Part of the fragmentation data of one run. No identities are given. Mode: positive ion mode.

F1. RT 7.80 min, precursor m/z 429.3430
<pre>
<55.0554, 4.2>
<57.0709, 2.3>
<67.0551, 5.1>
<69.0709, 6.8>
<79.0554, 2.4>
<81.0711, 15.4>
<83.0866, 3.3>
<93.0711, 4.5>
<95.0869, 13.8>
<97.1024, 1.9>
<105.0715, 3.4>
<107.0872, 1.8>
<109.1029, 5.3>
<111.0458, 2.1>
<121.1029, 5.3>
<123.0823, 5.2>
<123.1183, 3.0>
<131.0873, 2.2>
<135.0824, 6.8>
<137.1342, 2.1>
<149.0983, 100.0>
<151.0775, 53.1>
<159.0828, 2.9>
<163.0777, 2.2>
<163.1139, 4.2>
<165.0936, 2.4>
<173.0993, 1.9>
<176.0858, 2.7>
<177.0935, 27.1>
<189.0930, 1.8>
<189.1303, 2.9>
<191.1094, 30.8>
<205.1252, 15.6>
<219.1412, 2.4>
<401.3083, 1.8>
<429.3438, 7.7>
</pre>

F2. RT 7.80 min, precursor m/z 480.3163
<pre>
<55.0553, 17.0>
<57.0346, 8.3>
<57.0709, 6.7>
<60.0819, 5.0>
<62.0611, 29.3>
<67.0553, 13.4>
<69.0709, 30.5>
<71.0865, 4.6>
<79.0553, 5.5>
<81.0711, 21.4>
<83.0867, 11.1>
<86.0978, 22.5>
<93.0714, 6.8>
<95.0869, 22.4>
<97.1026, 12.6>
<98.9857, 10.5>
<104.1084, 37.7>
<107.0868, 4.9>
<109.1030, 8.5>
<121.1029, 8.0>
<123.1188, 4.6>
<125.0018, 17.9>
<135.1188, 6.2>
<149.0983, 19.8>
<149.1343, 4.8>
<155.0124, 6.8>
<165.0934, 53.9>
<166.0971, 7.6>
<170.7999, 3.9>
<177.0952, 4.7>
<184.0758, 8.9>
<231.1393, 4.3>
<265.2587, 4.5>
<308.3001, 12.9>
<339.2938, 100.0>
<462.3043, 7.6>
</pre>

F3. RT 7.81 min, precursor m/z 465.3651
<pre>
<55.0554, 3.6>
<55.9792, 2.2>
<69.0709, 5.4>
<81.0710, 21.3>
<83.0869, 7.1>
<95.0870, 16.3>
<105.0716, 3.5>
<109.1029, 9.2>
<111.0451, 2.8>
<121.1029, 7.1>
<123.0822, 8.1>
<123.1190, 5.7>
<125.0049, 3.1>
<135.0825, 9.8>
<137.1347, 3.0>
<149.0984, 63.5>
<150.1020, 5.9>
<151.0776, 100.0>
<165.0939, 3.7>
<173.0975, 4.0>
<177.0936, 42.6>
<188.1192, 3.0>
<191.1094, 58.5>
<205.1254, 27.4>
<387.2085, 3.4>
<429.3409, 15.8>
</pre>

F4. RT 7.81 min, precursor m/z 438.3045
<pre>
<55.0554, 9.7>
<56.0505, 7.5>
<57.0344, 2.3>
<57.0709, 7.5>
<58.0662, 5.0>
<62.0610, 2.6>
<67.0553, 3.6>
<69.0709, 8.9>
<70.0660, 4.3>
<71.0865, 1.7>
<74.0608, 2.1>
<79.0557, 1.9>
<81.0710, 4.5>
<82.0663, 1.5>
<83.0865, 6.8>
<84.0821, 23.1>
<95.0867, 3.5>
<96.9628, 1.3>
<97.1026, 3.9>
<98.0978, 3.7>
<98.9856, 6.0>
<105.9015, 1.3>
<142.0292, 3.2>
<155.0129, 8.0>
<167.9780, 1.3>
<198.0548, 1.3>
<200.1393, 1.4>
<266.2878, 100.0>
<284.2988, 45.9>
<302.2347, 1.3>
<364.2654, 5.4>
<420.2926, 35.4>
<426.3952, 1.4>
<438.3040, 64.6>
</pre>

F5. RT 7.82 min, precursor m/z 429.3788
<pre>
<55.0553, 2.7>
<67.0554, 3.3>
<69.0709, 6.0>
<79.0553, 2.2>
<81.0711, 9.1>
<83.0868, 2.4>
<91.0555, 1.5>
<93.0713, 3.7>
<95.0869, 7.8>
<97.1026, 1.3>
<105.0715, 2.7>
<107.0869, 1.4>
<109.1028, 4.2>
<111.1183, 1.2>
<119.0873, 1.3>
<121.1031, 5.0>
<123.0822, 4.0>
<123.1188, 1.9>
<135.0825, 5.3>
<137.1346, 2.0>
<149.0984, 100.0>
<151.0776, 32.5>
<159.0828, 1.8>
<163.0783, 1.6>
<163.1140, 1.6>
<165.0936, 1.7>
<173.0986, 1.1>
<176.0858, 1.4>
<177.0936, 16.1>
<189.0933, 1.3>
<189.1305, 2.6>
<191.1095, 17.5>
<205.1253, 12.7>
<219.1410, 1.7>
<401.3112, 1.8>
<411.3698, 1.8>
</pre>

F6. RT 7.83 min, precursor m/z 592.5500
<pre>
<55.0553, 7.0>
<57.0709, 2.1>
<67.0553, 3.8>
<69.0711, 6.5>
<71.0499, 1.4>
<79.0554, 3.6>
<81.0710, 4.4>
<82.0663, 1.4>
<83.0866, 5.5>
<85.1022, 1.3>
<93.0712, 4.0>
<95.0872, 5.7>
<96.0820, 3.1>
<97.1026, 4.2>
<107.0872, 3.2>
<109.1028, 1.7>
<110.0981, 2.3>
<121.1030, 2.9>
<124.1139, 3.3>
<138.1299, 3.2>
<163.1506, 2.9>
<166.8463, 1.4>
<180.1772, 11.3>
<181.1614, 1.3>
<197.2041, 55.2>
<198.1881, 49.2>
<216.2004, 1.6>
<344.9716, 1.3>
<376.3737, 1.6>
<377.3572, 7.4>
<378.3433, 4.4>
<388.9347, 1.3>
<394.3839, 16.1>
<402.2297, 1.3>
<574.5389, 7.6>
<592.5494, 100.0>
</pre>

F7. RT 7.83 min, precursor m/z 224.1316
<pre>
<53.0396, 2.9>
<56.9433, 19.6>
<58.0662, 13.8>
<60.0818, 8.4>
<72.9380, 15.6>
<74.9540, 2.1>
<77.0397, 2.3>
<79.0553, 24.1>
<88.9333, 1.9>
<90.9489, 2.2>
<91.0555, 15.7>
<93.0712, 68.1>
<95.0504, 6.7>
<96.9392, 3.1>
<97.9703, 24.4>
<101.0534, 2.0>
<103.0563, 3.3>
<105.0463, 4.6>
<113.9654, 100.0>
<114.9498, 4.4>
<118.9444, 3.1>
<119.0507, 6.0>
<121.0666, 23.3>
<131.9761, 18.5>
<132.9608, 3.4>
<137.9662, 2.8>
<141.9608, 42.0>
<155.9768, 13.8>
<156.9852, 4.3>
<159.9502, 2.4>
<159.9715, 45.6>
<165.0571, 37.3>
<177.9591, 5.3>
<182.9873, 2.7>
<200.9752, 9.1>
<224.1313, 97.9>
</pre>

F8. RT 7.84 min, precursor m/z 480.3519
<pre>
<55.0553, 4.9>
<57.0345, 2.7>
<57.0708, 3.2>
<58.0661, 1.7>
<60.0819, 17.4>
<62.0609, 3.7>
<67.0552, 2.4>
<69.0709, 6.6>
<71.0740, 10.6>
<81.0711, 4.1>
<83.0866, 2.9>
<86.0976, 77.7>
<93.0708, 1.8>
<95.0869, 2.3>
<97.1027, 1.7>
<98.9859, 7.1>
<104.1085, 97.8>
<107.0871, 1.8>
<109.1031, 1.5>
<121.1032, 1.6>
<125.0017, 51.4>
<135.1192, 1.2>
<149.0982, 3.0>
<155.0120, 1.3>
<165.0929, 5.1>
<181.0285, 14.0>
<184.0761, 33.3>
<240.1028, 5.5>
<289.9196, 1.5>
<290.9741, 1.4>
<308.2997, 1.6>
<339.2943, 16.3>
<390.6582, 1.6>
<432.3173, 1.3>
<461.0852, 1.4>
<480.3517, 100.0>
</pre>

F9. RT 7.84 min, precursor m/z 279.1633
<pre>
<57.0709, 4.7>
<65.0396, 1.0>
<121.0303, 4.2>
<149.0255, 100.0>
<173.0541, 1.3>
<201.0491, 6.8>
<205.0889, 2.0>
<219.0602, 10.4>
</pre>

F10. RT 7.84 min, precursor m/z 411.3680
<pre>
<55.0553, 2.2>
<67.0553, 3.3>
<69.0710, 6.5>
<79.0556, 2.0>
<81.0710, 11.9>
<83.0867, 1.8>
<91.0554, 1.5>
<93.0712, 3.3>
<95.0869, 10.0>
<97.1025, 1.3>
<105.0714, 1.4>
<109.1029, 5.6>
<111.1184, 1.7>
<119.0875, 1.2>
<121.1026, 5.0>
<123.1188, 1.5>
<137.1344, 1.4>
<149.0983, 100.0>
<151.0782, 2.4>
<163.1132, 1.1>
<189.1299, 3.0>
<411.3677, 2.5>
</pre>

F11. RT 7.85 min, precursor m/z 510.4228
<pre>
<57.0708, 1.1>
<67.0553, 1.7>
<69.0708, 3.4>
<81.0710, 4.9>
<83.0867, 1.5>
<86.0975, 1.5>
<93.0712, 2.2>
<95.0869, 4.3>
<109.1028, 2.2>
<121.1031, 2.0>
<123.1189, 2.1>
<135.0827, 1.0>
<149.0983, 100.0>
<151.0776, 13.0>
<163.1142, 1.4>
<177.0934, 4.7>
<184.0762, 6.1>
<189.1305, 3.1>
<191.1093, 8.6>
<205.1251, 3.9>
<411.3695, 23.8>
<429.3335, 7.9>
<429.3893, 1.8>
</pre>

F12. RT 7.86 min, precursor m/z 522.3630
<pre>
<55.0553, 2.4>
<57.0709, 2.3>
<58.0662, 1.8>
<60.0819, 14.4>
<67.9470, 1.3>
<68.9506, 1.5>
<69.0708, 2.4>
<71.0738, 3.6>
<81.0710, 5.5>
<83.0868, 1.8>
<86.0976, 53.5>
<88.0404, 2.2>
<95.0869, 3.7>
<98.9856, 3.8>
<104.1085, 100.0>
<106.0517, 1.5>
<109.1025, 2.7>
<125.0017, 30.5>
<165.0932, 4.9>
<184.0760, 84.0>
<441.3403, 3.7>
<504.3531, 8.1>
<522.3621, 31.2>
</pre>

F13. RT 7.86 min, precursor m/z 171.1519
<pre>
<55.0553, 21.1>
<56.9075, 2.8>
<62.9902, 2.6>
<72.0454, 100.0>
<83.0867, 25.5>
<89.0722, 80.2>
<100.1135, 6.6>
<171.1516, 91.6>
</pre>

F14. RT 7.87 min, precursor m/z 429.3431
<pre>
<55.0553, 2.1>
<57.0708, 1.3>
<67.0552, 2.9>
<69.0709, 4.4>
<79.0551, 1.2>
<81.0710, 7.9>
<83.0866, 2.2>
<91.0554, 1.7>
<93.0713, 4.7>
<95.0869, 6.3>
<105.0715, 2.7>
<109.1029, 4.0>
<111.0454, 1.3>
<119.0871, 1.5>
<121.1032, 3.9>
<123.0822, 2.8>
<123.1185, 1.9>
<135.0827, 3.8>
<137.0619, 1.2>
<137.1342, 1.1>
<149.0983, 100.0>
<151.0775, 26.2>
<159.0823, 1.2>
<163.1144, 1.2>
<177.0936, 13.0>
<189.1302, 1.9>
<191.1092, 14.5>
<205.1254, 9.0>
<219.1416, 1.3>
<401.3092, 1.2>
</pre>

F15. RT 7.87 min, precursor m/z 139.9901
<pre>
<54.9477, 5.1>
<55.0300, 4.6>
<57.9358, 23.5>
<58.0662, 65.7>
<69.0710, 5.7>
<70.0661, 13.4>
<72.0817, 9.1>
<83.0616, 17.5>
<116.9736, 100.0>
<139.9897, 5.9>
</pre>

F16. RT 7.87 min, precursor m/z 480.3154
<pre>
<55.0553, 11.5>
<57.0345, 6.7>
<57.0709, 4.9>
<60.0818, 14.7>
<62.0610, 23.9>
<67.0553, 5.8>
<69.0709, 23.2>
<71.0741, 12.5>
<81.0710, 10.9>
<83.0867, 5.2>
<86.0976, 93.8>
<91.0550, 2.9>
<93.0710, 5.7>
<95.0870, 11.3>
<97.1027, 7.4>
<98.9856, 12.3>
<104.1085, 100.0>
<107.0866, 4.0>
<125.0017, 50.3>
<128.1644, 3.5>
<149.0984, 6.3>
<165.0931, 9.6>
<181.0291, 11.2>
<184.0760, 38.9>
<198.8929, 4.1>
<240.1034, 7.6>
<247.8376, 3.8>
<289.2033, 4.0>
<301.9268, 4.0>
<308.3000, 5.2>
<339.2932, 55.9>
<383.4700, 4.4>
<462.3071, 4.1>
</pre>

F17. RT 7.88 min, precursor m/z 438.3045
<pre>
<55.0553, 11.8>
<56.0505, 5.6>
<57.0346, 2.4>
<57.0708, 4.9>
<58.0662, 4.3>
<62.0609, 1.7>
<67.0552, 5.2>
<69.0710, 9.6>
<70.0663, 4.9>
<81.0710, 3.6>
<82.0664, 1.9>
<83.0867, 7.4>
<84.0819, 22.9>
<95.0868, 3.6>
<97.1028, 3.1>
<98.0982, 2.4>
<98.9854, 6.8>
<111.1186, 2.2>
<142.0284, 2.9>
<155.0122, 7.2>
<254.9783, 1.9>
<266.2878, 100.0>
<284.2985, 48.3>
<361.9496, 2.2>
<364.2666, 6.8>
<395.2584, 1.8>
<420.2931, 35.4>
<433.2977, 2.7>
<438.3038, 62.7>
</pre>

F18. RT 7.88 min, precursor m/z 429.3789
<pre>
<55.0552, 1.7>
<67.0552, 2.6>
<69.0709, 4.5>
<79.0553, 1.9>
<81.0710, 6.9>
<83.0868, 1.3>
<93.0709, 4.0>
<95.0869, 6.4>
<97.1026, 1.3>
<105.0714, 2.2>
<107.0869, 1.6>
<109.1027, 3.0>
<121.1029, 4.5>
<123.0825, 1.8>
<123.1185, 1.7>
<135.0824, 2.8>
<137.0620, 1.3>
<149.0983, 100.0>
<151.0775, 19.1>
<163.0777, 1.1>
<163.1141, 1.8>
<177.0937, 9.1>
<189.1305, 1.4>
<191.1093, 11.6>
<205.1253, 5.8>
<219.1413, 1.1>
<401.3074, 1.3>
<411.3721, 1.1>
</pre>

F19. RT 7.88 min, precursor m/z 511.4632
<pre>
<55.0553, 2.2>
<57.0709, 2.0>
<67.0552, 3.3>
<69.0710, 4.1>
<80.9171, 2.0>
<81.0710, 6.0>
<95.0868, 3.4>
<97.1028, 2.2>
<103.8843, 1.8>
<109.1027, 3.4>
<121.1027, 2.8>
<149.0983, 100.0>
<150.1016, 24.6>
<151.0774, 6.2>
<184.0773, 2.2>
<189.1289, 2.5>
<191.1092, 7.1>
<339.2924, 3.5>
<411.3687, 12.8>
<412.3729, 21.2>
<430.3393, 3.7>
<505.3762, 2.2>
</pre>

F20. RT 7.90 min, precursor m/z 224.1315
<pre>
<53.0396, 2.7>
<56.9433, 17.4>
<58.0662, 12.1>
<60.0819, 8.5>
<72.9382, 14.7>
<74.9536, 1.9>
<77.0398, 3.4>
<79.0554, 20.8>
<90.9490, 4.8>
<91.0556, 19.3>
<93.0712, 66.8>
<95.0505, 4.7>
<96.9390, 3.5>
<97.9702, 24.1>
<102.9498, 1.9>
<103.0560, 2.4>
<105.0463, 3.3>
<113.9654, 93.0>
<114.9502, 3.0>
<118.9444, 3.6>
<119.0509, 6.7>
<121.0666, 20.0>
<131.9761, 20.9>
<132.9611, 2.8>
<137.9662, 3.6>
<141.9606, 49.3>
<155.9771, 13.7>
<156.9850, 2.6>
<159.9489, 2.6>
<159.9715, 61.7>
<165.0570, 35.1>
<177.9591, 5.8>
<182.9643, 1.7>
<182.9880, 4.7>
<200.9753, 8.7>
<224.1313, 100.0>
</pre>

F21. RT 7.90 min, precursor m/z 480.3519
<pre>
<55.0552, 5.2>
<60.0819, 16.8>
<62.0611, 4.6>
<67.0552, 5.5>
<69.0709, 5.7>
<71.0739, 10.1>
<81.0710, 7.6>
<86.0976, 77.4>
<95.0870, 3.5>
<98.9854, 8.7>
<104.1085, 96.6>
<109.1025, 4.0>
<125.0017, 60.1>
<165.0939, 21.3>
<181.0287, 9.1>
<184.0757, 30.2>
<239.8730, 2.9>
<240.1016, 6.1>
<339.2941, 19.9>
<417.3061, 3.6>
<429.0998, 3.2>
<480.3514, 100.0>
</pre>

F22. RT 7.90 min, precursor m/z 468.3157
<pre>
<57.0709, 22.7>
<62.0611, 25.1>
<67.0552, 5.0>
<71.0866, 15.2>
<81.0711, 9.1>
<83.0866, 6.0>
<85.1024, 7.2>
<95.0869, 15.2>
<151.0778, 5.7>
<177.7817, 4.8>
<296.0233, 4.9>
<296.2989, 6.9>
<327.2939, 100.0>
<355.6664, 4.9>
</pre>

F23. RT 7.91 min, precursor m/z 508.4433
<pre>
<50.0193, 1.7>
<93.0713, 2.7>
<95.0872, 2.6>
<112.9613, 2.6>
<121.1029, 2.6>
<149.0982, 100.0>
<149.1348, 3.8>
<165.0935, 16.6>
<427.3635, 28.7>
</pre>

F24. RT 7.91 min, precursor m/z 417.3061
<pre>
<55.0554, 5.6>
<67.0552, 6.8>
<69.0708, 11.0>
<79.0555, 4.7>
<81.0711, 22.1>
<83.0868, 5.9>
<93.0711, 7.5>
<95.0868, 15.5>
<107.0871, 10.6>
<109.1028, 10.7>
<119.0874, 6.1>
<121.1032, 9.9>
<123.1428, 3.4>
<128.0132, 3.4>
<131.1409, 3.2>
<133.1037, 5.1>
<135.0824, 4.0>
<135.1186, 4.2>
<137.0979, 6.9>
<149.0982, 16.0>
<163.1137, 9.4>
<165.0934, 100.0>
<175.1139, 6.8>
<177.0934, 8.7>
<187.1138, 5.6>
<191.1096, 11.4>
<203.1099, 7.1>
<205.1251, 14.6>
<217.1245, 4.0>
<235.1636, 4.4>
<381.2813, 7.6>
<399.2935, 29.3>
<409.1790, 4.7>
<417.3049, 20.7>
</pre>

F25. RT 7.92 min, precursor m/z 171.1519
<pre>
<55.0553, 17.8>
<72.0454, 100.0>
<83.0867, 29.6>
<89.0722, 86.5>
<100.1135, 6.3>
<171.1516, 93.4>
</pre>

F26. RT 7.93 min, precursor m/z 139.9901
<pre>
<55.0302, 5.5>
<57.9359, 25.1>
<58.0662, 75.7>
<69.0709, 9.9>
<70.0661, 10.0>
<83.0616, 18.5>
<116.9736, 100.0>
</pre>

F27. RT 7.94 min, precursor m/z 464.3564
<pre>
<55.0548, 2.9>
<67.0552, 4.1>
<69.0705, 2.5>
<70.0659, 1.5>
<79.0550, 2.1>
<81.0710, 4.7>
<83.0864, 1.8>
<84.0819, 3.6>
<93.0710, 1.8>
<95.0868, 7.7>
<105.0712, 1.4>
<107.0507, 3.2>
<109.0665, 1.4>
<122.0744, 7.0>
<123.0823, 8.9>
<135.0820, 2.9>
<137.0618, 1.5>
<138.0696, 1.7>
<149.0980, 4.8>
<150.0697, 17.9>
<151.0776, 100.0>
<152.0853, 5.9>
<164.0860, 2.9>
<165.0933, 1.8>
<173.0987, 1.4>
<177.0941, 2.5>
<189.0942, 2.3>
<191.1094, 16.5>
<205.1265, 1.9>
<292.3040, 11.8>
<310.3154, 7.7>
<388.3025, 7.6>
<416.3318, 3.5>
<428.3333, 17.9>
<446.3492, 23.0>
<464.3633, 33.7>
</pre>

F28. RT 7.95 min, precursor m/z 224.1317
<pre>
<53.0398, 2.6>
<56.9433, 24.0>
<58.0663, 13.2>
<60.0818, 10.1>
<72.9381, 17.9>
<73.0658, 3.1>
<74.9538, 2.8>
<79.0553, 22.8>
<90.9490, 5.6>
<91.0555, 21.1>
<93.0713, 78.5>
<95.0507, 5.2>
<96.9389, 3.1>
<97.9703, 26.5>
<102.9496, 2.3>
<103.0553, 2.9>
<105.0462, 4.8>
<113.9654, 97.4>
<114.9500, 4.3>
<118.9447, 2.6>
<119.0511, 8.7>
<121.0666, 26.7>
<131.9760, 20.2>
<132.9605, 3.3>
<137.9662, 2.7>
<141.9607, 46.5>
<155.9768, 13.0>
<156.9844, 3.1>
<159.9497, 3.6>
<159.9716, 63.9>
<165.0571, 35.0>
<174.1207, 2.3>
<177.9578, 4.9>
<182.9872, 5.8>
<200.9754, 9.1>
<224.1313, 100.0>
</pre>

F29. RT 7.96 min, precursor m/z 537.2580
<pre>
<61.0202, 0.6>
<88.9102, 0.7>
<195.0984, 0.7>
<221.1106, 0.9>
<249.3020, 0.7>
<272.1200, 0.7>
<389.1806, 2.6>
<403.1958, 3.2>
<404.2050, 6.2>
<405.2125, 9.5>
<417.2104, 1.6>
<418.2209, 2.5>
<419.2287, 12.0>
<433.2452, 2.8>
<463.2195, 5.2>
<464.2292, 1.3>
<477.2354, 4.3>
<478.2425, 13.5>
<519.2440, 1.2>
<537.2573, 100.0>
</pre>

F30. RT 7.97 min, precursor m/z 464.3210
<pre>
<55.0553, 6.4>
<56.0505, 3.1>
<57.0709, 2.8>
<67.0553, 8.2>
<69.0709, 7.2>
<70.0661, 2.8>
<79.0554, 2.8>
<81.0711, 8.7>
<83.0867, 5.8>
<84.0820, 7.4>
<93.0712, 4.2>
<95.0870, 12.0>
<98.9855, 5.7>
<107.0507, 3.8>
<122.0746, 5.0>
<123.0823, 6.1>
<149.0981, 4.7>
<150.0697, 17.8>
<151.0776, 100.0>
<152.0855, 6.6>
<155.0126, 2.9>
<164.0854, 3.8>
<165.0935, 8.1>
<167.0726, 3.2>
<173.0233, 4.0>
<177.0936, 2.7>
<191.1093, 15.4>
<292.3040, 29.8>
<310.3148, 23.9>
<388.3028, 7.5>
<390.2832, 4.6>
<416.3340, 4.6>
<428.3302, 13.4>
<446.3031, 8.6>
<446.3473, 15.3>
<464.3167, 22.5>
</pre>

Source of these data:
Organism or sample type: Mus musculus
Instrument: Q Exactive
Data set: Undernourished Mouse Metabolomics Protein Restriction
